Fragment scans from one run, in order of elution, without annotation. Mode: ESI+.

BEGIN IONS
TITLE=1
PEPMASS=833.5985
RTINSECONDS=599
99.0806 21
115.0750 38
117.0913 100
157.1046 42
157.1235 25
175.1349 53
186.1254 52
215.1481 24
233.1765 39
313.2027 32
331.2120 25
387.2410 29
389.2557 70
445.2848 18
447.2987 95
448.3041 21
503.3274 18
505.3392 85
561.3619 24
563.3826 66
619.4113 23
621.4263 69
622.4317 26
677.4485 22
679.4692 71
680.4710 33
737.5063 57
795.5503 46
END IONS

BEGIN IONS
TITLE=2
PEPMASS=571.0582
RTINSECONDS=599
156.0777 2
174.0735 3
175.0719 2
203.0955 3
204.0931 2
209.0352 2
232.1175 2
247.0518 1
249.0574 3
261.1373 2
313.2085 1
337.1034 1
365.1408 2
389.2583 1
409.2737 1
481.2407 1
505.3399 2
569.3750 1
571.0578 100
END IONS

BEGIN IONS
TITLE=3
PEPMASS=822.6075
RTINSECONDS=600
79.0659 6
87.0447 29
99.0800 36
101.0956 14
108.0865 76
115.0763 49
116.0794 7
117.0923 100
118.0948 6
137.1080 51
157.1250 36
159.1404 8
166.1303 16
173.1211 6
175.1348 74
176.1393 8
195.1528 11
204.1578 11
215.1693 8
233.1774 48
251.1875 10
273.2068 5
291.2202 16
309.2254 8
367.2733 11
425.3128 9
483.3622 6
541.4058 6
END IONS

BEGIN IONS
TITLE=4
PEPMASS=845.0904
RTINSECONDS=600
115.0766 1
117.0921 1
157.1065 1
157.1278 1
175.1353 2
186.1182 1
215.1482 1
233.1783 1
244.1655 1
273.1912 1
313.2037 1
331.2141 1
389.2574 2
447.2981 3
505.3460 2
563.3834 2
621.4215 2
622.4133 1
679.4638 2
737.5117 1
738.5128 1
795.5460 1
842.2632 1
842.5589 1
843.5815 14
845.0912 100
END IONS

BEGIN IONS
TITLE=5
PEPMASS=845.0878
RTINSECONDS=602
117.0940 1
157.1070 1
175.1346 1
186.1283 1
215.1529 1
233.1813 1
313.2049 1
331.2149 1
337.1104 1
371.2463 1
389.2546 2
447.2954 2
505.3413 1
506.3489 1
563.3851 2
564.3839 1
621.4268 2
622.4256 1
679.4659 2
680.4633 1
737.5214 1
795.5456 1
842.5838 1
843.0944 1
843.5833 16
845.0892 100
END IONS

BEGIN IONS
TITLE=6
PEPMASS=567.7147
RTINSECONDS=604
117.0905 46
154.0584 37
155.0801 34
174.0757 60
175.0736 52
203.0956 53
232.1171 49
233.1220 31
281.2993 40
282.2834 100
299.2898 28
310.3139 86
311.3246 39
319.1759 29
365.1530 37
389.2553 33
409.2680 30
424.1957 28
505.3343 33
539.2765 27
565.3465 38
END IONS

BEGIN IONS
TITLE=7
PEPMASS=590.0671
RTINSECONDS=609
87.0440 2
117.0900 2
155.0785 2
174.0748 3
203.0951 5
249.0657 2
389.2574 2
447.2924 3
587.5891 2
590.0697 100
END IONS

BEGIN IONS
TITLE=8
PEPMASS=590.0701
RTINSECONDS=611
115.0758 1
117.0932 1
154.0548 1
155.0807 1
174.0750 3
203.0960 2
204.0944 1
207.0153 1
232.1165 2
247.0509 1
249.0461 1
249.0692 1
261.1449 1
313.2040 1
389.2601 1
438.2873 1
447.2975 2
496.3326 1
496.8409 1
505.3420 1
539.2747 1
563.3824 1
588.3918 1
588.5574 1
590.0699 100
END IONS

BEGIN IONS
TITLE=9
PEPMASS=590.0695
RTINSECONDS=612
87.0460 1
99.0811 1
117.0923 2
154.0571 1
155.0789 1
174.0752 3
175.0712 2
186.1260 1
203.0954 2
204.0936 2
232.1145 2
233.1152 1
249.0671 2
365.1497 1
389.2681 1
409.2759 1
438.2870 1
447.2896 2
481.2249 1
503.3249 1
505.3377 2
539.2692 1
563.3835 1
588.4017 1
590.0699 100
END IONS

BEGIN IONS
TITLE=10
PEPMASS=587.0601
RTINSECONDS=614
99.0800 27
117.0916 42
154.0603 29
155.0818 85
174.0746 80
175.0704 55
175.1332 53
203.0964 100
204.0919 42
232.1188 94
233.1067 27
249.0675 60
261.1402 37
290.1622 43
307.1056 25
351.7321 32
389.2548 78
409.2732 36
409.7679 26
438.2908 66
447.2946 82
448.3022 38
467.8102 42
481.2382 33
505.3404 85
539.2858 32
558.0217 66
563.3807 52
END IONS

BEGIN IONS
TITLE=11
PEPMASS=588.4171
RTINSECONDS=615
115.0767 20
117.0919 15
155.0807 44
157.1053 14
174.0740 100
175.0680 17
203.0941 61
204.0917 19
232.1165 28
233.1153 45
247.0490 31
249.0635 31
251.0644 19
261.1376 29
307.1123 20
328.1855 21
358.2014 15
365.1467 15
380.2551 19
389.2506 17
447.2981 29
505.3371 28
539.2802 25
558.0221 39
563.3825 25
END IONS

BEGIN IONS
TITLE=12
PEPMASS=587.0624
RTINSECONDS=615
117.0912 46
155.0786 38
174.0724 100
175.1369 25
203.0921 95
204.0924 39
232.1171 62
233.1128 57
233.1747 27
249.0659 42
251.0623 24
261.1319 44
290.1633 23
331.2198 23
351.2257 28
365.1470 25
386.2294 24
389.2522 38
400.7708 22
409.7697 29
447.2968 39
448.2976 24
467.3188 22
467.8230 28
539.2732 23
558.0164 27
563.3834 25
585.0795 24
END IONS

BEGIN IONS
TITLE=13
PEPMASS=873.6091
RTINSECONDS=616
175.1391 3
313.2056 2
447.2884 2
563.3790 4
873.6088 100
END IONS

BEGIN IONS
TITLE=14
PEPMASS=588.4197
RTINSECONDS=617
117.0922 62
155.0799 88
157.1045 40
174.0715 79
175.0710 50
175.1332 41
203.0972 100
232.1164 87
233.1159 48
251.0585 34
261.1360 32
262.1324 34
290.1572 51
322.7086 33
365.1486 38
389.2513 68
409.7817 32
447.3013 57
505.3331 43
506.3515 30
558.0237 57
563.3837 53
END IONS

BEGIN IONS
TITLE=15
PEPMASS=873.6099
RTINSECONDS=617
233.1838 4
337.1266 4
873.6112 100
END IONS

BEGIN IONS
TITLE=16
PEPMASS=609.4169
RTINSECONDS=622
99.0816 1
117.0921 1
155.0808 1
174.0742 1
175.0711 1
175.1343 1
203.0944 2
232.1215 1
233.1770 1
261.1377 1
328.1858 1
329.1881 1
389.2535 2
447.2963 1
467.3107 3
505.3387 1
539.2802 1
563.3771 1
609.4165 100
END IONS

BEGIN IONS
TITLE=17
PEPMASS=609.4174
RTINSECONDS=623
117.0910 1
155.0792 1
174.0736 2
186.1256 1
203.0948 2
215.1433 1
232.1167 2
247.0524 1
249.0616 1
261.1402 1
290.1554 1
307.1068 1
331.2156 1
380.2497 1
389.2552 1
409.2681 1
438.2919 1
438.7894 1
447.3022 2
448.2963 1
467.3184 1
487.3269 1
496.3265 1
505.3386 1
525.3549 1
563.3731 1
583.3967 1
609.4164 100
END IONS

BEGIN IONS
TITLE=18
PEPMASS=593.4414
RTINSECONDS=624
87.0440 32
99.0807 20
101.0967 18
108.0858 98
115.0764 59
117.0921 100
137.1069 64
157.1238 56
166.1319 49
175.1350 72
186.1258 28
195.1521 20
233.1770 45
313.2020 19
331.2158 25
389.2531 60
390.2558 22
429.2921 18
447.2962 80
487.3298 19
503.3228 22
505.3381 56
506.3436 29
561.3645 19
563.3828 50
590.0687 45
590.4036 55
590.7410 28
END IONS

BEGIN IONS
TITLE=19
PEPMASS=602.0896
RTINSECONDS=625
115.0760 28
117.0916 47
157.1065 27
175.1338 40
186.1264 44
233.1789 25
313.2033 29
331.2182 34
351.2269 30
371.2442 30
380.2507 55
380.7512 32
389.2542 77
409.2709 90
409.7729 35
438.2915 87
438.7930 38
447.2998 100
448.3033 22
467.3140 68
467.8147 48
496.3356 49
505.3380 60
525.3523 29
525.8585 22
545.3699 24
563.3807 38
599.4030 24
END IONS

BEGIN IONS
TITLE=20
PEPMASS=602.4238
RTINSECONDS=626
117.0911 53
157.1051 24
175.1339 22
313.2015 29
322.2077 20
331.2127 26
351.2282 43
371.2456 31
380.2498 65
389.2532 88
390.2592 22
409.2693 94
409.7706 29
429.2862 24
438.2937 70
438.7917 35
445.2828 19
447.2968 100
448.2986 26
467.3126 75
467.8156 27
487.3293 19
496.3314 47
496.8371 27
503.3227 17
505.3370 54
525.3517 29
563.3810 39
END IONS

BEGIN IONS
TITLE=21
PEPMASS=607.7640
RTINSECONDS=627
99.0802 36
117.0920 36
155.0802 70
174.0753 99
175.0710 41
203.0933 83
204.0934 46
232.1172 100
233.1139 43
249.0672 82
261.1412 34
371.2431 34
380.2460 70
389.2541 88
390.2651 52
409.2715 72
438.2913 82
447.2961 94
467.3075 54
496.3321 43
505.3403 75
539.2688 39
563.3853 99
605.4370 35
END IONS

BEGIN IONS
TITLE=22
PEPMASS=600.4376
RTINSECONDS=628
117.0908 43
175.1345 33
186.1258 26
233.1780 24
313.2023 43
331.2122 27
342.2225 25
351.2273 37
371.2445 28
380.2514 72
380.7536 22
389.2551 73
409.2702 100
409.7737 38
429.2867 23
438.2896 75
438.7976 33
447.2967 99
448.3046 22
467.3127 61
467.8113 29
487.3273 20
496.3336 37
505.3404 47
525.3536 29
525.8561 21
563.3806 34
564.3878 19
END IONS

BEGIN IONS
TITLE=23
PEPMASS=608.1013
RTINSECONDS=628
117.0915 41
155.0800 100
174.0733 56
175.0724 48
186.1283 27
203.0952 67
204.0934 37
232.1176 79
233.1156 37
249.0604 32
261.1363 46
290.1598 46
313.2018 27
331.2181 30
351.2260 26
389.2507 51
409.2733 45
409.7733 31
438.2960 31
447.3023 79
467.3177 29
481.2326 42
496.3404 39
505.3386 56
506.3443 29
554.3810 30
563.3798 41
564.3911 30
END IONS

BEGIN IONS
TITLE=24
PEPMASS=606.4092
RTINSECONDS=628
117.0917 49
155.0809 64
157.1232 33
174.0718 68
175.0669 39
175.1370 50
203.0953 43
232.1185 56
233.1171 44
233.1776 39
249.0674 47
262.1361 31
313.2043 37
331.2114 35
351.7294 37
371.2442 42
380.2455 33
389.2566 63
409.2695 59
410.2647 33
438.2885 82
438.7923 69
439.2947 32
447.2964 100
467.3122 42
496.3330 39
505.3392 52
563.3763 63
END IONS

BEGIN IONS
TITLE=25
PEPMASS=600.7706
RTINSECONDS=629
117.0922 38
157.1053 22
175.1355 32
186.1260 35
233.1785 19
313.2016 28
331.2137 36
342.2227 22
351.2288 33
371.2429 40
380.2493 73
380.7516 38
389.2550 78
409.2707 87
409.7737 26
429.2842 21
438.2930 80
438.7957 28
447.2972 100
448.3040 23
467.3123 73
467.8166 34
496.3348 41
505.3399 46
525.3510 29
525.8575 19
554.3715 20
563.3765 34
END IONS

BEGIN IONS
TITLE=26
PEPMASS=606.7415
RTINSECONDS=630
117.0932 75
155.0778 44
174.0742 100
175.0739 29
175.1319 30
203.0943 48
204.0957 32
232.1165 94
233.1158 39
261.1321 30
290.1617 34
313.2005 27
331.2095 34
371.2452 46
380.2485 54
389.2484 65
390.2643 35
409.2705 29
438.2947 48
438.7940 29
447.2984 63
467.3197 34
467.8231 27
481.2444 25
496.3324 37
505.3360 39
563.3764 40
603.4169 25
END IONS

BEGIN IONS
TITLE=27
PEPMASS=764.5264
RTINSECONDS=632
177.1214 5
438.2974 5
467.3189 4
496.3325 4
505.3357 5
679.4756 5
764.5278 100
END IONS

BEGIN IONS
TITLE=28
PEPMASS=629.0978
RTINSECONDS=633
99.0838 2
115.0770 2
232.1204 2
286.8866 2
331.2123 3
389.2542 2
438.2953 1
438.7957 2
447.3011 2
467.8175 2
503.3077 2
563.3850 2
621.4196 2
627.4189 2
629.0986 100
END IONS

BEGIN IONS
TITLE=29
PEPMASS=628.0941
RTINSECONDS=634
155.0802 10
157.1114 5
174.0706 6
175.0720 6
203.0965 7
232.1167 6
331.2145 4
389.2495 6
409.2743 4
438.2868 6
447.2991 7
467.3217 7
467.8149 5
513.2549 10
525.3548 4
554.3847 5
563.3816 8
621.4218 7
625.0433 13
628.0914 100
END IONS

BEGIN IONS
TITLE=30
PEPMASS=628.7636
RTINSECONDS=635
115.0716 1
117.0905 1
174.0710 2
175.0711 1
175.1365 1
186.1272 1
203.0944 2
232.1181 1
233.1788 1
286.8835 1
313.1985 1
371.2458 1
389.2553 2
409.2732 1
409.7675 1
438.2915 1
445.2836 1
447.2930 2
467.3116 1
467.8152 1
505.3271 2
525.3602 1
554.3829 1
563.3897 1
628.7632 100
END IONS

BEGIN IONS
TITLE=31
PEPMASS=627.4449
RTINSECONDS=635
155.0810 11
174.0755 28
175.1343 8
203.0951 10
232.1154 13
233.1156 12
380.2525 11
380.7443 8
389.2566 12
409.2758 11
438.2895 11
445.2890 8
447.3012 20
467.3170 10
467.8153 9
496.3278 8
496.8310 7
505.3366 19
513.2521 8
525.3492 12
542.0073 14
563.3723 8
621.4201 13
622.4301 9
623.5864 8
624.0413 100
624.3813 15
625.0414 27
END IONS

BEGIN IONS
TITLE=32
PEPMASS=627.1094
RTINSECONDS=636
99.0810 10
117.0904 7
154.0592 8
155.0780 10
174.0718 8
175.1366 6
203.0975 11
232.1151 17
233.1146 9
261.1379 9
371.2427 7
389.2538 10
409.2701 12
438.2976 11
447.2986 18
467.3133 6
496.3316 10
496.8306 8
505.3410 15
525.3531 8
525.8576 7
563.3822 14
621.4182 22
623.0379 12
623.3834 7
624.0374 100
624.3939 9
625.0420 14
END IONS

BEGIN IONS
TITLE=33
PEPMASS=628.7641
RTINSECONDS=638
99.0809 1
117.0904 1
174.0738 2
175.0717 1
175.1346 1
203.0951 1
232.1160 1
233.1184 1
249.0624 1
307.1037 1
331.2111 1
371.2460 1
380.2495 1
389.2545 2
409.2712 1
438.2890 2
438.7967 1
447.2984 2
448.2970 1
467.3105 2
496.3293 1
496.8275 1
505.3383 2
525.3516 1
563.3846 2
621.4207 2
622.4309 1
628.7642 100
END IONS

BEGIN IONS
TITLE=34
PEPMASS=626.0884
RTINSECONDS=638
117.0906 3
155.0790 3
174.0744 3
331.2141 2
389.2541 3
409.2708 3
438.2919 3
438.7885 4
447.2973 5
467.3171 3
477.9894 2
479.0023 3
496.3300 2
496.8374 2
505.3409 5
525.3522 3
540.0098 5
541.0123 8
559.0233 3
563.3806 3
621.4198 3
622.0328 10
623.0359 100
623.3791 3
624.0400 19
END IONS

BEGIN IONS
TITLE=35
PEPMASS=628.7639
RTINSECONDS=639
117.0912 1
155.0792 1
157.1195 1
174.0724 2
175.1318 1
203.0947 1
204.0923 1
209.0354 1
232.1152 1
233.1754 1
261.1372 1
313.2025 1
371.2447 1
380.2453 1
389.2524 2
409.2697 1
409.7716 1
438.2931 2
438.7907 1
447.2966 2
467.3128 2
496.3299 1
505.3391 2
525.3535 1
563.3749 2
621.4235 1
622.4247 1
628.7631 100
END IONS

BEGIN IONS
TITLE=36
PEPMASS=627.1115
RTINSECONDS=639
115.0750 11
117.0911 23
155.0790 21
174.0719 15
175.1346 17
203.0962 14
232.1161 19
249.0634 11
273.1863 11
313.2079 10
331.2049 10
380.2481 13
389.2535 17
409.2700 25
429.2821 10
438.2911 23
447.2983 31
448.2986 11
467.3071 21
467.8137 12
496.3336 14
505.3381 24
506.3381 12
563.3814 24
621.4203 17
622.4353 11
624.0395 100
625.0390 13
END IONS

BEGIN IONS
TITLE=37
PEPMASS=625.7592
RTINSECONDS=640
117.0915 4
174.0726 4
232.1146 3
351.2255 3
380.2497 4
389.2563 5
393.9726 3
409.2705 5
409.7696 3
413.9778 4
415.9763 3
447.2954 5
455.9897 4
467.3151 4
475.9975 4
477.9935 7
478.9930 4
505.3392 3
540.0109 17
541.0130 9
558.0215 7
559.0237 3
563.3800 4
621.4191 4
622.0329 94
623.0366 100
623.3804 3
624.0378 17
END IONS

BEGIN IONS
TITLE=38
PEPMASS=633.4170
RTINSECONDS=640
99.0814 5
117.0926 13
174.0739 7
175.1317 4
203.0981 4
209.0285 4
233.1200 4
247.0472 6
249.0664 9
261.1357 5
286.8859 12
288.8871 4
289.0975 4
305.0923 5
365.1442 4
389.2632 4
447.3016 7
505.3313 5
539.2769 4
563.3800 8
621.4249 12
629.0981 8
629.4323 23
629.7661 85
630.1024 100
630.4348 32
630.7665 10
633.4261 9
END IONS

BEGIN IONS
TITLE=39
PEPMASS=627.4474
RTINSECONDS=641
117.0918 27
155.0815 34
174.0731 35
175.0700 26
175.1350 23
186.1264 20
203.0946 45
232.1165 44
233.1157 22
249.0656 19
261.1385 27
313.2015 24
380.2502 30
389.2514 35
409.2671 27
409.7776 20
438.2919 50
438.7934 26
447.2949 44
467.3164 32
467.8271 19
505.3368 45
563.3798 46
621.4260 68
622.4250 22
624.0413 100
624.3790 19
625.0379 21
END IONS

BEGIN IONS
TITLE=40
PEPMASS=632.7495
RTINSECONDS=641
505.3382 2
628.7651 5
629.0977 56
629.4333 100
629.7665 63
630.1015 19
630.4351 6
630.7720 3
END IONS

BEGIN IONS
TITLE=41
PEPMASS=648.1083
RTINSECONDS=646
115.0747 2
174.0759 3
203.0930 2
232.1170 4
337.1083 34
338.1140 4
380.2462 3
408.2605 2
409.2671 3
409.7858 3
438.2898 2
447.2997 4
467.8085 3
496.3405 2
563.3748 3
622.4197 2
648.1111 100
END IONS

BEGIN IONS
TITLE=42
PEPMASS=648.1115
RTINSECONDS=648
117.0891 1
174.0730 1
175.1319 1
203.0931 2
232.1182 1
331.2124 1
337.1081 15
338.1120 3
342.2219 1
351.2299 2
380.2452 2
387.2400 2
389.2547 3
409.2740 2
409.7735 1
438.2925 2
447.2943 2
467.3170 3
496.3369 1
496.8388 2
505.3419 2
525.3639 2
554.3729 1
561.3488 1
563.3804 1
621.4226 3
622.4236 1
648.1092 100
END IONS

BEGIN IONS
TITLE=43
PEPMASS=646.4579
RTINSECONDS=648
81.0336 22
115.0766 20
155.0784 35
174.0735 35
175.1371 19
232.1118 23
249.0610 21
337.1083 100
351.2269 50
371.2436 25
380.2495 54
389.2479 46
409.2714 46
409.7678 22
437.2791 21
438.2918 33
445.2811 22
447.2946 31
467.3122 52
467.8174 21
496.3352 32
505.3319 41
506.3443 23
525.3355 22
563.3822 49
564.3826 20
619.4073 25
621.4243 40
END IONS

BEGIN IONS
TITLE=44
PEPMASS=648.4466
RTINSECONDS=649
115.0751 1
117.0913 2
174.0739 1
203.0931 1
204.0911 1
247.0505 1
313.2036 2
331.2150 1
337.1082 12
338.1145 2
371.2432 1
380.7544 1
387.2357 1
389.2542 2
409.2725 2
409.7696 1
438.2927 2
447.2954 2
448.2997 1
467.3150 2
467.8124 1
496.3375 2
505.3370 1
525.3576 1
525.8560 1
563.3809 2
621.4215 2
648.4444 100
END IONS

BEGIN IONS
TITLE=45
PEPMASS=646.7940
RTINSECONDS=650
117.0920 26
157.1044 20
174.0735 39
175.1360 19
203.0951 27
232.1103 24
313.2018 29
337.1089 100
342.2208 19
371.2405 22
380.2489 35
389.2545 39
409.2681 48
438.2910 28
447.2933 63
448.3072 22
467.3106 46
467.8182 25
468.3239 18
496.3398 26
496.8359 34
503.3223 17
505.3422 56
506.3466 18
554.3698 20
561.3666 17
563.3814 44
621.4208 40
END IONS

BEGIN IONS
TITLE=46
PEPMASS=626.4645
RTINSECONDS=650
99.0808 3
115.0756 3
117.0908 8
157.1245 2
175.1344 5
233.1771 3
456.9928 2
476.9980 4
477.9957 3
479.0008 3
540.0123 3
541.0121 9
542.0139 3
559.0289 4
622.0254 4
623.0363 100
623.3809 4
624.0363 26
624.3857 2
END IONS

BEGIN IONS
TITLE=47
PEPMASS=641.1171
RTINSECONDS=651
117.0908 46
175.1352 36
313.2017 30
342.2251 37
351.2280 47
371.2444 30
380.2502 80
389.2556 57
400.2653 25
409.2704 97
409.7713 41
429.2873 29
438.2906 70
438.7922 53
447.2958 100
448.2995 25
467.3119 88
467.8166 41
496.3345 56
496.8338 32
505.3358 55
525.3586 48
525.8579 27
554.3743 39
563.3799 46
621.4197 43
638.0928 54
638.4273 49
END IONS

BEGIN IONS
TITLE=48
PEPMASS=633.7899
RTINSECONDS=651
87.0443 21
99.0809 33
108.0856 100
115.0766 43
117.0918 92
137.1079 61
157.1220 46
166.1278 26
175.1347 47
186.1239 20
195.1519 17
215.1649 19
224.1680 12
233.1778 29
286.8911 16
291.2189 14
331.2136 18
389.2564 37
429.2854 19
447.2960 49
448.3013 13
487.3299 13
505.3393 47
545.3685 19
561.3651 13
563.3839 38
564.3807 15
621.4219 32
END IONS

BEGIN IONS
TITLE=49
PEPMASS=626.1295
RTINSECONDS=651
87.0433 3
99.0802 3
108.0865 3
117.0906 8
175.1341 5
233.1767 2
477.0018 3
477.9941 3
478.9964 3
540.0102 3
541.0120 8
559.0236 4
622.0330 10
623.0358 100
623.3736 4
624.0359 19
624.3795 2
END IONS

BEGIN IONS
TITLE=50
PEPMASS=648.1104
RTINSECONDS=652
117.0908 1
155.0789 1
175.1330 1
203.0941 1
232.1155 1
261.1361 1
313.2021 1
337.1071 4
371.2472 1
380.2475 2
389.2563 2
409.2704 2
409.7774 1
438.2884 2
438.7969 1
447.2951 3
448.3031 1
467.3109 2
467.8142 1
496.3344 2
505.3391 2
525.3532 1
525.8580 1
554.3724 1
563.3781 2
621.4202 3
622.4235 1
648.1100 100
END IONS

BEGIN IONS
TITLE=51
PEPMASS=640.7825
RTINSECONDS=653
117.0917 42
175.1331 48
186.1269 32
313.2034 33
331.2095 27
342.2196 28
351.2279 40
371.2430 44
380.2505 78
380.7520 33
389.2528 61
390.2581 25
409.2716 98
409.7744 40
429.2866 24
437.2872 24
438.2927 100
438.7922 47
447.2962 100
467.3127 76
467.8146 39
496.3352 71
496.8363 29
505.3383 69
525.3546 43
554.3734 26
563.3800 36
638.4228 34
END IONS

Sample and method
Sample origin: Homo sapiens
Mass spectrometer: maXis
Preparation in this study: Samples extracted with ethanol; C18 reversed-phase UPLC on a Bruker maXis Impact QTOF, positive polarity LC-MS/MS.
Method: C18 RP-UPLC maXis Impact positive mode
Clinical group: healthy late preterm infant
Material: skin swab
